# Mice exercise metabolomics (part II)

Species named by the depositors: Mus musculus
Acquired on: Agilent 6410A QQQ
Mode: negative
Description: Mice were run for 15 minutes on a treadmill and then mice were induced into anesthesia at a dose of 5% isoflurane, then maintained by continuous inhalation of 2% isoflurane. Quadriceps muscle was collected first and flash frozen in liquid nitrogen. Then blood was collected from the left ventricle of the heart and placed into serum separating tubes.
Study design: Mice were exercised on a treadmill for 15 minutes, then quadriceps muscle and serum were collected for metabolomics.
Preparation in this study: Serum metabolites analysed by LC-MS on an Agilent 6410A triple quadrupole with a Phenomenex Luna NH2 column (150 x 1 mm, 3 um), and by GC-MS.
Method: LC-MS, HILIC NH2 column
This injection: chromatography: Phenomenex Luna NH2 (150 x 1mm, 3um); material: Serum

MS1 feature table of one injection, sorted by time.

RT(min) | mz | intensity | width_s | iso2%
5.69 | 176.046 | 1.9e3 | 68 | -
5.69 | 380.976 | 8.0e2 | 37 | -
5.70 | 380.088 | 2.4e3 | 40 | -
5.70 | 208.073 | 1.8e3 | 70 | -
5.70 | 199.010 | 8.4e2 | 12 | -
5.70 | 855.506 | 8.4e2 | 8 | -
5.70 | 437.042 | 8.2e2 | 17 | -
5.70 | 866.587 | 8.1e2 | 41 | -
5.72 | 884.540 | 3.8e3 | 21 | -
5.72 | 248.044 | 1.6e3 | 47 | -
5.72 | 863.564 | 1.6e3 | 28 | -
5.74 | 987.581 | 2.5e3 | 43 | -
5.74 | 864.573 | 1.7e3 | 27 | -
5.74 | 171.008 | 1.5e3 | 36 | -
5.74 | 339.035 | 1.3e3 | 33 | -
5.74 | 208.936 | 1.0e3 | 25 | -
5.74 | 271.085 | 8.5e2 | 8 | -
5.75 | 870.622 | 1.8e3 | 27 | -
5.77 | 862.560 | 2.6e3 | 27 | -
5.77 | 124.993 | 1.6e3 | 39 | -
5.77 | 199.007 | 1.2e3 | 23 | -
5.77 | 217.030 | 1.2e3 | 9 | -
5.77 | 858.614 | 1.1e3 | 18 | -
5.77 | 330.978 | 9.8e2 | 61 | -
5.77 | 345.091 | 8.9e2 | 11 | -
5.79 | 878.498 | 3.5e3 | 22 | -
5.79 | 180.038 | 1.4e3 | 17 | -
5.82 | 844.607 | 3.4e3 | 27 | -
5.82 | 860.545 | 2.2e3 | 25 | -
5.85 | 982.019 | 2.5e3 | 376 | -
5.85 | 180.034 | 2.2e3 | 15 | -
5.85 | 859.533 | 9.6e2 | 25 | -
5.87 | 861.547 | 1.4e3 | 25 | -
5.87 | 180.990 | 1.1e3 | 18 | -
5.87 | 841.562 | 8.5e2 | 29 | -
5.87 | 594.962 | 8.0e2 | 132 | -
5.92 | 854.499 | 3.3e3 | 27 | -
5.94 | 989.590 | 8.0e2 | 47 | -
5.95 | 171.138 | 1.9e3 | 15 | -
5.97 | 747.498 | 2.7e3 | 25 | -
